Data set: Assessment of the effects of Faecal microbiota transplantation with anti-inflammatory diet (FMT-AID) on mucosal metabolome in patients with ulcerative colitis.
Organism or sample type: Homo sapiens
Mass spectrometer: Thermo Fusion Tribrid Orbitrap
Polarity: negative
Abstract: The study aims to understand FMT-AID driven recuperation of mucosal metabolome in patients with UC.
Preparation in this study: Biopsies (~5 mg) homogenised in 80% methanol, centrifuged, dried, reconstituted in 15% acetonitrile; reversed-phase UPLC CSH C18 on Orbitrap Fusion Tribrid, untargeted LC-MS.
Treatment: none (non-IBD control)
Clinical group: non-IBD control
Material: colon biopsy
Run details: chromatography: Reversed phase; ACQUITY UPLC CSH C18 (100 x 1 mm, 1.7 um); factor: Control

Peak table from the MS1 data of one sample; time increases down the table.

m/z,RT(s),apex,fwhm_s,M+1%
487.1335,126,2.7e4,9,-
545.0368,126,2.5e4,7,-
411.0874,126,2.3e4,13,-
458.1197,126,2.1e4,11,-
349.0901,126,2.0e4,11,-
67.9612,126,1.9e4,9,-
279.0508,126,1.9e4,13,-
567.0993,126,1.8e4,13,-
72.2675,126,1.8e4,11,-
387.9859,127,2.8e5,14,8
319.0790,127,2.5e5,14,11
357.0562,127,1.7e5,14,12
342.9882,127,1.4e5,14,-
327.0244,127,9.7e4,18,-
289.0781,127,9.6e4,14,-
540.0449,127,7.7e4,13,-
289.0761,127,7.0e4,11,-
152.0352,127,6.9e4,14,-
301.0220,127,5.4e4,16,-
370.9756,127,4.5e4,18,-
409.0277,127,4.5e4,14,-
363.0221,127,4.0e4,14,-
259.0579,127,3.6e4,13,-
289.0563,127,3.4e4,16,-
344.9883,127,3.3e4,14,-
383.9913,127,2.5e4,14,-
335.0741,127,2.4e4,14,-
259.0075,127,2.3e4,41,-
82.9540,127,2.1e4,32,-
243.0772,127,2.0e4,13,-
66.1431,127,1.8e4,7,-
332.9597,127,1.7e4,11,-
112.0234,127,1.7e4,13,-
359.0741,129,2.4e5,13,14
75.0086,129,1.8e5,121,-
379.0381,129,1.1e5,13,-
269.0592,129,9.1e4,14,-
377.9570,129,7.0e4,16,-
404.9761,129,4.9e4,16,-
367.9280,129,3.9e4,9,-
455.9735,129,3.4e4,11,-
369.9251,129,2.7e4,16,-
350.0661,129,2.7e4,16,-
329.0220,129,2.6e4,16,-
437.9683,129,2.3e4,13,-
396.0280,129,2.1e4,9,-
357.0437,129,1.8e4,11,-
410.9757,129,1.8e4,9,-
369.0088,129,1.7e4,9,-
268.0635,129,1.7e4,9,-
541.0622,131,3.2e4,13,-
490.0657,131,1.8e4,14,-
473.0749,133,2.4e5,16,13
332.0552,133,3.5e4,20,-
525.0468,133,2.1e4,13,-
177.0212,133,1.9e4,51,-
347.1101,135,1.4e5,7,-
166.9752,135,4.8e4,81,-
171.0273,137,2.8e5,11,-
375.0263,137,2.1e5,18,13
333.0520,137,1.3e5,9,-
247.9626,137,1.1e5,11,-
188.0565,137,1.1e5,27,-
374.1209,137,1.0e5,11,-
185.9625,137,9.0e4,12,-
202.9651,137,8.0e4,11,-
175.0611,137,6.5e4,19,-
181.9377,137,4.5e4,46,-
287.0465,137,3.6e4,9,-
188.0175,137,3.2e4,9,-
418.1413,137,3.1e4,9,-
232.9980,137,3.1e4,9,-
274.0226,137,2.6e4,16,-
237.9338,137,2.5e4,9,-
325.0890,137,2.4e4,12,-
401.0395,137,2.2e4,7,-
230.0123,137,2.0e4,14,-
166.0178,137,1.9e4,51,-
360.0993,138,2.4e5,14,-
363.1076,138,2.3e5,14,11
491.1941,138,1.6e5,11,20
412.0708,138,9.1e4,12,-
161.9134,138,7.8e4,21,-
317.0210,138,6.3e4,18,-
293.0079,138,5.4e4,18,-
260.0455,138,4.2e4,16,-
380.0977,138,4.0e4,14,-
431.0950,138,3.9e4,14,-
361.1078,138,3.7e4,12,-
432.0297,138,3.7e4,14,-
198.0746,138,2.9e4,18,-
305.0207,138,2.6e4,16,-
404.1096,138,2.5e4,12,-
327.9896,138,2.4e4,19,-
162.0770,138,2.4e4,12,-
238.9129,138,2.2e4,64,-
576.2836,138,2.1e4,7,-
228.0644,138,2.0e4,110,-
559.1819,138,2.0e4,10,-
209.0667,138,1.7e4,113,-
382.0932,138,1.7e4,9,-
343.9717,138,1.7e4,12,-
129.9757,140,1.7e5,39,-
474.0922,140,9.0e4,14,-
213.0098,140,8.5e4,14,-
191.9463,140,8.1e4,41,-
412.0614,140,7.9e4,16,32
413.1054,140,6.6e4,18,-
231.0199,140,5.9e4,18,-
326.9814,140,5.5e4,19,-
423.0951,140,5.4e4,14,-
428.0868,140,5.4e4,12,36
265.9889,140,5.3e4,18,-
508.1841,140,5.2e4,11,-
319.0361,140,4.3e4,18,-
316.1093,140,3.7e4,12,-
271.0575,140,3.3e4,63,-
534.1159,140,2.9e4,16,-
377.0897,140,2.8e4,12,-
353.0787,140,2.8e4,12,-
396.0759,140,2.6e4,12,-
284.0258,140,2.5e4,14,-
476.1100,140,2.3e4,10,-
103.0037,140,2.2e4,109,-
350.0708,140,2.1e4,10,-
295.0083,140,2.0e4,19,-
175.9686,140,1.8e4,35,-
148.9699,140,1.8e4,12,-
145.0142,140,1.8e4,98,-
306.9273,140,1.7e4,21,-
445.1884,140,1.7e4,7,-
355.0751,140,1.7e4,11,-
275.0102,142,2.8e5,19,7
321.0155,142,2.2e5,18,11
189.0404,142,2.2e5,18,7
161.0453,142,1.3e5,14,-
215.0285,142,8.4e4,14,-
147.0297,142,5.3e4,26,-
152.9862,142,5.0e4,90,-
344.0055,142,4.6e4,18,-
207.0511,142,3.8e4,293,-
292.0003,142,3.4e4,21,-
264.9811,142,3.3e4,18,-
448.0869,142,3.3e4,82,-
443.0138,142,3.2e4,18,-
324.9924,142,2.9e4,18,-
338.0059,142,2.8e4,21,-
435.0877,142,2.7e4,37,-
491.1578,142,2.2e4,7,-
248.9220,142,2.2e4,41,-
143.0349,142,2.0e4,423,-
266.0260,142,1.7e4,10,-
146.9621,142,1.7e4,7,-
260.0090,142,1.7e4,12,-
88.0402,143,2.3e5,14,-
198.0383,143,1.6e5,16,-
389.0031,143,4.6e4,18,-
360.0630,143,4.2e4,12,-
280.0138,143,3.6e4,23,-
188.0095,143,2.8e4,16,-
128.0716,143,2.5e4,23,-
217.0829,143,2.4e4,14,-
174.0019,143,2.1e4,28,-
285.0314,143,2.1e4,18,-
456.9908,143,2.0e4,16,-
327.0103,143,2.0e4,92,-
278.0183,145,9.1e4,25,-
367.1000,145,3.2e4,21,-
342.9975,145,2.6e4,19,-
346.9404,145,2.6e4,19,-
290.9291,145,2.0e4,12,-
216.9286,145,1.9e4,49,-
250.0099,145,1.8e4,12,-
197.8898,145,1.8e4,99,-
164.9569,147,1.6e5,112,-
207.9187,147,4.1e4,46,-
229.9761,147,3.7e4,14,-
156.0665,147,3.3e4,108,-
326.9723,147,3.1e4,23,-
214.8799,147,3.0e4,21,-
274.9736,147,2.9e4,12,-
468.0457,147,2.0e4,68,-
104.0207,147,1.9e4,47,-
346.0057,147,1.8e4,12,-
437.9431,147,1.7e4,7,-
289.9371,149,2.0e5,55,6
199.9812,149,9.1e4,30,-
99.9257,149,8.5e4,128,-
171.9468,149,8.1e4,94,-
252.9165,149,6.4e4,94,-
212.9735,149,3.9e4,9,-
122.8940,149,2.7e4,30,-
222.8299,149,2.3e4,12,-
142.9248,149,1.9e4,82,-
187.8609,150,6.7e4,28,-
126.9050,150,6.4e4,83,-
189.8580,150,4.0e4,30,-
155.8655,150,3.4e4,45,-
224.8269,150,2.1e4,10,-
255.8223,152,1.6e5,85,-
257.8194,152,1.6e5,85,-
197.8079,152,1.5e5,23,-
195.8108,152,1.1e5,21,-
199.8050,152,6.2e4,24,-
153.8685,152,6.0e4,59,-
224.9214,152,3.1e4,90,-
250.9787,152,2.5e4,38,-
357.9247,152,2.4e4,23,-
277.8425,152,2.0e4,14,-
256.8935,152,1.8e4,14,-
182.9910,154,1.9e5,38,-
241.8921,154,9.5e4,90,-
119.9074,154,6.5e4,89,-
259.8164,154,5.2e4,85,-
277.9370,154,3.2e4,30,-
275.8455,154,2.1e4,21,-
244.9618,154,2.1e4,42,-
157.8721,154,1.9e4,19,-
161.0090,154,1.8e4,40,-
305.9320,156,4.2e4,31,-
320.0927,156,3.1e4,14,-
159.0105,156,2.8e4,100,-
554.1242,156,2.7e4,45,-
234.9626,156,2.3e4,38,-
233.9030,156,2.2e4,23,-
212.9806,156,2.1e4,40,-
263.0711,156,2.0e4,9,-
242.0106,157,4.2e4,16,-
214.9287,157,3.3e4,30,-
205.9327,157,2.6e4,76,-
336.0607,157,1.9e4,36,-
142.9362,157,1.8e4,87,-
179.9094,157,1.8e4,85,-
286.1049,157,1.7e4,16,-
383.1149,159,2.9e5,24,13
143.9327,159,7.4e4,89,-
174.0230,159,3.8e4,14,-
451.1025,159,3.7e4,21,-
172.9622,159,3.6e4,38,-
263.8525,159,2.9e4,73,-
243.9318,159,2.7e4,28,-
309.1096,161,4.7e4,31,-
299.9194,161,3.2e4,89,-
165.8943,161,2.6e4,87,-
418.0973,163,1.3e5,71,-
146.9233,163,4.4e4,92,-
264.1373,163,3.0e4,17,-
315.8336,163,2.7e4,85,-
155.0097,163,2.3e4,77,-
403.0214,163,2.2e4,59,-
226.9276,163,1.8e4,108,-
448.0773,164,3.3e4,69,-
450.0355,164,3.2e4,57,-
327.9140,164,1.7e4,21,-
197.0316,166,1.5e5,26,-
235.9443,166,3.8e4,10,-
281.9503,166,3.5e4,10,-
88.9880,168,4.8e4,93,-
419.1008,168,2.1e4,71,-
148.9389,168,1.9e4,90,-
386.0866,168,1.8e4,68,-
129.9363,170,1.8e5,94,-
449.0270,170,4.0e4,59,-
309.8567,170,2.7e4,89,-
408.0685,170,2.1e4,68,-
138.9874,170,2.1e4,105,-
112.9992,171,3.7e4,189,-
171.0274,175,8.3e4,12,-
185.9625,175,6.8e4,12,-
247.9627,175,3.1e4,14,-
179.9362,176,4.0e4,89,-
614.1437,176,2.9e4,38,-
345.1420,176,2.8e4,21,-
306.0769,176,2.8e4,42,-
296.9996,178,2.4e4,103,-
67.9056,178,2.2e4,40,-
711.0715,178,2.1e4,38,-
338.0669,178,1.8e4,40,-
275.0177,180,1.6e5,150,-
664.0575,180,9.6e4,42,44
655.1100,180,8.1e4,42,25
261.8512,180,6.5e4,90,-
67.9050,180,5.4e4,40,-
317.8307,180,2.0e4,83,-
203.9364,180,2.0e4,90,-
732.0452,180,2.0e4,38,-
667.0662,180,1.9e4,35,-
213.8799,180,1.8e4,90,-
404.1793,182,9.0e4,24,17
122.0246,182,4.6e4,240,-
257.0782,182,1.9e4,38,-
677.0920,182,1.9e4,38,-
105.0192,183,1.0e5,103,-
199.0724,183,2.8e4,23,-
177.9030,183,1.7e4,111,-
303.0837,185,1.1e5,45,11
649.0914,185,2.3e4,33,-
237.9078,185,2.1e4,85,-
161.8939,185,1.8e4,108,-
198.9363,187,4.6e4,89,-
232.0041,187,2.0e4,9,-
129.0556,189,1.1e5,469,-
178.9777,189,5.8e4,121,-
174.9263,189,2.8e4,90,-
285.0731,189,2.6e4,47,-
208.9346,189,2.5e4,94,-
391.9009,189,2.5e4,90,-
291.8748,189,2.2e4,87,-
130.9364,189,2.0e4,92,-
154.9186,189,2.0e4,106,-
102.0196,189,2.0e4,327,-
219.0776,190,7.1e4,12,-
105.9358,190,2.2e4,96,-
325.0657,190,1.9e4,47,-
237.0882,192,4.4e4,31,-
160.8926,192,3.4e4,108,-
159.8938,192,3.0e4,108,-
292.1406,192,2.4e4,24,-
400.2571,192,2.0e4,49,-
365.8838,192,2.0e4,82,-
100.0039,192,1.7e4,145,-
237.9304,194,2.9e4,89,-
257.9139,194,2.7e4,89,-
219.9313,194,2.5e4,92,-
486.0849,194,2.3e4,64,-
240.9030,194,2.1e4,89,-
157.0117,199,6.3e4,106,-
236.9266,199,2.6e4,87,-
360.9712,201,4.6e4,108,-
218.0671,201,2.0e4,26,-
163.8973,203,8.7e4,89,-
127.0148,203,5.6e4,388,-
205.9359,203,4.6e4,90,-
273.0731,204,1.4e5,14,11
258.9162,204,9.7e4,85,-
162.8390,204,7.7e4,90,-
144.0666,204,7.1e4,140,-
227.0675,204,7.0e4,14,-
263.0443,204,4.1e4,14,-
290.0633,204,4.0e4,14,-
233.9469,204,3.1e4,90,-
339.9927,204,2.7e4,149,-
320.8866,204,2.2e4,87,-
226.9181,204,1.8e4,99,-
197.9024,206,9.7e4,89,-
241.8827,206,7.5e4,89,-
307.8563,206,6.7e4,87,-
164.9474,206,6.6e4,103,-
186.9294,206,4.9e4,85,-
283.9030,206,3.2e4,89,-
309.8798,206,3.1e4,89,-
328.9041,206,2.5e4,83,-
291.8653,206,2.3e4,85,-
424.8187,206,2.1e4,80,-
121.9045,206,2.1e4,89,-
172.8678,206,1.9e4,82,-
219.8627,206,1.8e4,30,-
146.9385,208,2.5e5,90,-
303.9139,208,9.9e4,87,-
123.0086,208,6.3e4,425,-
220.8143,208,3.3e4,50,-
142.9961,208,3.3e4,108,-
190.8883,208,2.7e4,104,-
277.8770,208,2.7e4,87,-
89.0256,208,2.5e4,40,-
187.8737,208,2.3e4,40,-
289.8858,208,2.0e4,108,-
329.8388,208,2.0e4,85,-
215.8685,209,1.7e5,50,-
205.8397,209,1.0e5,40,-
228.8461,209,8.1e4,35,-
180.8996,209,7.2e4,87,-
280.8257,209,6.7e4,52,-
102.9487,209,6.5e4,90,-
221.8425,209,5.5e4,85,-
267.8483,209,5.1e4,85,-
98.0247,209,3.8e4,214,-
134.8659,209,2.9e4,90,-
146.9612,209,2.6e4,108,-
356.8311,209,2.6e4,87,-
157.8628,209,2.4e4,75,-
189.9315,209,2.2e4,103,-
158.8930,209,2.0e4,106,-
210.8673,209,2.0e4,59,-
164.8954,209,1.9e4,104,-
254.9172,209,1.8e4,68,-
159.9792,209,1.7e4,87,-
102.9567,211,1.1e5,108,-
217.8656,211,1.1e5,50,-
207.8368,211,1.0e5,37,-
132.8677,211,8.8e4,94,-
265.8511,211,8.0e4,85,-
157.9008,211,7.0e4,71,-
123.9463,211,6.0e4,101,-
326.9037,211,5.4e4,82,-
230.8431,211,4.9e4,35,-
307.8908,211,4.8e4,85,-
310.9314,211,3.7e4,83,-
288.8576,211,3.6e4,52,-
209.8338,211,2.7e4,50,-
